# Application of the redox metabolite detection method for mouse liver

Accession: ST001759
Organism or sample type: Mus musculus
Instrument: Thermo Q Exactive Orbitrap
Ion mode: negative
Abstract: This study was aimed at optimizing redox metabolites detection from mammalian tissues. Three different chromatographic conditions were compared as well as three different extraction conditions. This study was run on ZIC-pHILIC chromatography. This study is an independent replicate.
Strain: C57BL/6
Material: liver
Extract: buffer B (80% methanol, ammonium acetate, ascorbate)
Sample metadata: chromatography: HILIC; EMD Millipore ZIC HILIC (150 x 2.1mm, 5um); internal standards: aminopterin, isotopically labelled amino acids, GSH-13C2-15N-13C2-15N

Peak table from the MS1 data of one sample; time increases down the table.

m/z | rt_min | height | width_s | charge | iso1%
171.012 | 2.61 | 4.4e4 | 14 | - | -
273.062 | 2.61 | 4.3e4 | 10 | - | -
115.004 | 2.61 | 2.6e4 | 21 | - | -
211.134 | 2.61 | 2.2e4 | 9 | - | -
227.140 | 2.61 | 1.8e4 | 18 | - | -
93.019 | 2.63 | 3.4e4 | 8 | - | -
213.004 | 2.63 | 3.4e4 | 9 | - | -
107.934 | 2.63 | 2.9e4 | 20 | - | -
195.051 | 2.63 | 2.0e4 | 12 | - | -
141.056 | 2.63 | 1.8e4 | 11 | - | -
152.983 | 2.66 | 5.0e4 | 12 | - | -
112.040 | 2.66 | 3.1e4 | 294 | - | -
159.103 | 2.66 | 3.0e4 | 38 | - | -
180.990 | 2.66 | 2.7e4 | 69 | - | -
275.041 | 2.68 | 1.1e5 | 13 | - | -
258.062 | 2.69 | 4.2e4 | 18 | - | -
130.087 | 2.69 | 3.7e4 | 27 | - | -
153.031 | 2.69 | 2.1e4 | 6 | - | -
346.042 | 2.69 | 2.1e4 | 5 | - | -
699.501 | 2.69 | 1.9e4 | 6 | - | -
245.030 | 2.71 | 9.1e4 | 11 | 1 | 11
394.965 | 2.71 | 7.3e4 | 3 | - | -
159.030 | 2.71 | 5.0e4 | 20 | - | -
229.036 | 2.71 | 3.5e4 | 13 | - | -
226.036 | 2.71 | 3.4e4 | 12 | - | -
238.036 | 2.71 | 3.3e4 | 11 | - | -
149.001 | 2.71 | 2.6e4 | 9 | - | -
173.082 | 2.71 | 2.3e4 | 6 | - | -
173.118 | 2.71 | 2.1e4 | 14 | - | -
165.056 | 2.71 | 2.1e4 | 12 | - | -
381.232 | 2.71 | 2.1e4 | 6 | - | -
235.134 | 2.71 | 2.0e4 | 14 | - | -
126.020 | 2.71 | 1.8e4 | 18 | - | -
182.931 | 2.71 | 1.8e4 | 6 | - | -
237.052 | 2.73 | 2.4e4 | 12 | - | -
296.617 | 2.74 | 5.8e4 | 24 | - | -
114.936 | 2.74 | 4.8e4 | 9 | - | -
109.041 | 2.74 | 3.5e4 | 44 | - | -
261.025 | 2.74 | 3.0e4 | 15 | - | -
251.165 | 2.74 | 2.0e4 | 3 | - | -
278.133 | 2.74 | 1.9e4 | 20 | - | -
153.992 | 2.74 | 1.8e4 | 9 | - | -
131.071 | 2.76 | 8.1e4 | 27 | - | -
214.036 | 2.76 | 5.8e4 | 14 | - | -
162.960 | 2.76 | 4.0e4 | 29 | - | -
323.062 | 2.76 | 3.0e4 | 11 | - | -
847.661 | 2.76 | 2.1e4 | 14 | - | -
464.991 | 2.76 | 1.9e4 | 5 | - | -
425.258 | 2.76 | 1.9e4 | 3 | - | -
249.171 | 2.76 | 1.9e4 | 21 | - | -
127.004 | 2.76 | 1.8e4 | 6 | - | -
305.052 | 2.79 | 2.8e4 | 11 | - | -
743.546 | 2.79 | 2.0e4 | 12 | - | -
94.030 | 2.79 | 1.9e4 | 8 | - | -
221.155 | 2.79 | 1.9e4 | 8 | - | -
265.163 | 2.79 | 1.9e4 | 21 | - | -
156.952 | 2.79 | 1.8e4 | 21 | - | -
238.045 | 2.80 | 5.2e4 | 18 | - | -
123.009 | 2.81 | 2.9e4 | 18 | - | -
170.046 | 2.81 | 2.6e4 | 12 | - | -
136.974 | 2.81 | 2.1e4 | 15 | - | -
213.143 | 2.81 | 2.1e4 | 26 | - | -
243.051 | 2.81 | 1.9e4 | 15 | - | -
233.030 | 2.84 | 1.0e5 | 12 | - | -
430.109 | 2.84 | 7.9e4 | 22 | 1 | 24
429.116 | 2.84 | 6.6e4 | 18 | - | -
93.019 | 2.84 | 3.4e4 | 11 | - | -
394.965 | 2.84 | 3.2e4 | 3 | - | -
162.093 | 2.84 | 2.2e4 | 12 | - | -
139.040 | 2.84 | 2.0e4 | 14 | - | -
114.936 | 2.86 | 6.2e4 | 8 | - | -
125.036 | 2.86 | 5.0e4 | 12 | - | -
92.025 | 2.86 | 3.1e4 | 35 | - | -
173.082 | 2.86 | 3.0e4 | 62 | - | -
192.103 | 2.86 | 2.1e4 | 9 | - | -
156.067 | 2.89 | 4.2e4 | 21 | - | -
297.098 | 2.89 | 4.2e4 | 16 | - | -
225.150 | 2.89 | 2.1e4 | 4 | - | -
94.984 | 2.89 | 2.1e4 | 8 | - | -
197.155 | 2.89 | 2.1e4 | 14 | - | -
212.075 | 2.89 | 2.0e4 | 12 | - | -
205.036 | 2.91 | 8.4e4 | 38 | - | -
273.025 | 2.91 | 4.6e4 | 14 | - | -
211.134 | 2.91 | 3.0e4 | 51 | - | -
153.092 | 2.91 | 2.8e4 | 23 | - | -
269.030 | 2.91 | 2.3e4 | 17 | - | -
199.134 | 2.91 | 2.1e4 | 23 | - | -
116.072 | 2.91 | 1.8e4 | 9 | - | -
163.908 | 2.91 | 1.8e4 | 8 | - | -
98.001 | 2.94 | 6.6e4 | 12 | - | -
157.006 | 2.94 | 3.4e4 | 11 | - | -
763.566 | 2.94 | 2.2e4 | 17 | - | -
401.102 | 2.96 | 2.5e4 | 21 | - | -
188.093 | 2.96 | 7.2e4 | 17 | - | -
172.025 | 2.96 | 4.1e4 | 14 | - | -
190.036 | 2.96 | 3.7e4 | 15 | - | -
291.036 | 2.96 | 3.3e4 | 15 | - | -
186.041 | 2.96 | 3.1e4 | 23 | - | -
220.936 | 2.96 | 2.4e4 | 7 | - | -
386.074 | 2.96 | 2.2e4 | 10 | - | -
190.054 | 2.99 | 1.3e5 | 17 | - | -
114.936 | 2.99 | 6.3e4 | 8 | - | -
228.010 | 2.99 | 3.6e4 | 8 | - | -
125.061 | 2.99 | 2.7e4 | 42 | - | -
255.032 | 2.99 | 2.4e4 | 6 | - | -
253.145 | 2.99 | 2.2e4 | 5 | - | -
262.153 | 2.99 | 2.1e4 | 12 | - | -
277.057 | 2.99 | 2.1e4 | 17 | - | -
242.176 | 2.99 | 1.9e4 | 24 | - | -
297.119 | 2.99 | 1.8e4 | 20 | - | -
182.931 | 2.99 | 1.8e4 | 18 | - | -
178.051 | 3.01 | 5.4e4 | 18 | - | -
232.925 | 3.01 | 4.3e4 | 6 | - | -
394.965 | 3.01 | 3.5e4 | 8 | - | -
144.030 | 3.01 | 2.4e4 | 32 | - | -
213.016 | 3.01 | 2.0e4 | 9 | - | -
125.900 | 3.01 | 2.0e4 | 8 | - | -
236.079 | 3.01 | 1.8e4 | 18 | - | -
157.008 | 3.04 | 5.0e4 | 11 | - | -
114.020 | 3.04 | 4.9e4 | 32 | - | -
257.067 | 3.04 | 2.6e4 | 17 | - | -
153.992 | 3.04 | 2.2e4 | 17 | - | -
173.046 | 3.04 | 2.1e4 | 8 | - | -
180.034 | 3.04 | 2.0e4 | 20 | - | -
395.390 | 3.04 | 1.9e4 | 8 | - | -
319.140 | 3.04 | 1.8e4 | 18 | - | -
269.080 | 3.06 | 4.3e4 | 20 | - | -
297.073 | 3.06 | 4.2e4 | 15 | - | -
262.057 | 3.06 | 2.6e4 | 8 | - | -
136.974 | 3.06 | 2.4e4 | 33 | - | -
245.093 | 3.06 | 2.2e4 | 13 | - | -
417.119 | 3.06 | 2.2e4 | 20 | - | -
170.997 | 3.06 | 2.0e4 | 9 | - | -
77.970 | 3.06 | 2.0e4 | 18 | - | -
230.986 | 3.06 | 1.8e4 | 11 | - | -
179.056 | 3.06 | 1.8e4 | 9 | - | -
157.051 | 3.11 | 2.7e4 | 75 | - | -
112.999 | 3.11 | 2.2e4 | 14 | - | -
240.059 | 3.11 | 2.0e4 | 6 | - | -
259.046 | 3.14 | 1.3e5 | 18 | - | -
186.114 | 3.14 | 2.6e4 | 17 | - | -
86.025 | 3.14 | 2.1e4 | 54 | - | -
158.010 | 3.16 | 1.2e5 | 15 | - | -
394.966 | 3.16 | 3.5e4 | 3 | - | -
125.900 | 3.16 | 3.0e4 | 5 | - | -
152.035 | 3.16 | 3.0e4 | 36 | - | -
80.012 | 3.16 | 2.5e4 | 32 | - | -
179.056 | 3.19 | 3.1e4 | 15 | - | -
220.936 | 3.19 | 3.0e4 | 9 | - | -
299.998 | 3.19 | 2.8e4 | 11 | - | -
83.014 | 3.19 | 2.8e4 | 39 | - | -
206.163 | 3.19 | 2.2e4 | 8 | - | -
221.155 | 3.19 | 2.2e4 | 4 | - | -
227.129 | 3.19 | 2.0e4 | 7 | - | -
260.049 | 3.19 | 1.9e4 | 5 | - | -
208.046 | 3.21 | 5.1e4 | 18 | - | -
186.013 | 3.21 | 3.9e4 | 12 | - | -
96.985 | 3.21 | 2.8e4 | 30 | - | -
317.052 | 3.21 | 2.7e4 | 12 | - | -
299.042 | 3.21 | 2.6e4 | 12 | - | -
236.096 | 3.21 | 2.2e4 | 6 | - | -
167.108 | 3.21 | 1.9e4 | 6 | - | -
126.056 | 3.21 | 1.8e4 | 12 | - | -
146.028 | 3.24 | 5.3e4 | 14 | - | -
93.019 | 3.24 | 3.0e4 | 17 | - | -
213.143 | 3.24 | 2.8e4 | 32 | - | -
260.929 | 3.24 | 2.3e4 | 4 | - | -
141.056 | 3.24 | 2.2e4 | 9 | - | -
255.033 | 3.24 | 2.1e4 | 15 | - | -
336.870 | 3.24 | 1.9e4 | 5 | - | -
283.057 | 3.26 | 5.4e4 | 11 | - | -
138.942 | 3.26 | 4.8e4 | 188 | - | -
396.086 | 3.26 | 4.1e4 | 13 | 1 | 32
404.193 | 3.26 | 4.0e4 | 15 | - | -
176.039 | 3.26 | 3.9e4 | 14 | - | -
130.999 | 3.26 | 3.7e4 | 14 | - | -
394.966 | 3.26 | 3.0e4 | 5 | - | -
166.023 | 3.26 | 2.6e4 | 78 | - | -
432.181 | 3.26 | 2.3e4 | 5 | - | -
182.931 | 3.26 | 1.9e4 | 8 | - | -
228.013 | 3.28 | 2.6e4 | 14 | - | -
146.966 | 3.29 | 7.9e4 | 63 | - | -
313.057 | 3.29 | 4.4e4 | 14 | - | -
95.986 | 3.29 | 3.2e4 | 92 | - | -
156.941 | 3.29 | 3.0e4 | 35 | - | -
125.900 | 3.29 | 2.9e4 | 9 | - | -
261.025 | 3.29 | 2.8e4 | 9 | - | -
105.056 | 3.29 | 2.3e4 | 56 | - | -
212.075 | 3.29 | 1.9e4 | 11 | - | -
116.072 | 3.29 | 1.8e4 | 15 | - | -
132.868 | 3.31 | 2.7e4 | 21 | - | -
137.941 | 3.31 | 2.7e4 | 115 | - | -
72.993 | 3.31 | 2.4e4 | 18 | - | -
186.017 | 3.31 | 1.8e4 | 9 | - | -
417.097 | 3.34 | 3.5e4 | 26 | - | -
202.036 | 3.34 | 3.1e4 | 12 | - | -
93.019 | 3.34 | 3.0e4 | 18 | - | -
116.035 | 3.34 | 2.3e4 | 17 | - | -
135.051 | 3.34 | 2.3e4 | 14 | - | -
166.015 | 3.34 | 2.2e4 | 8 | - | -
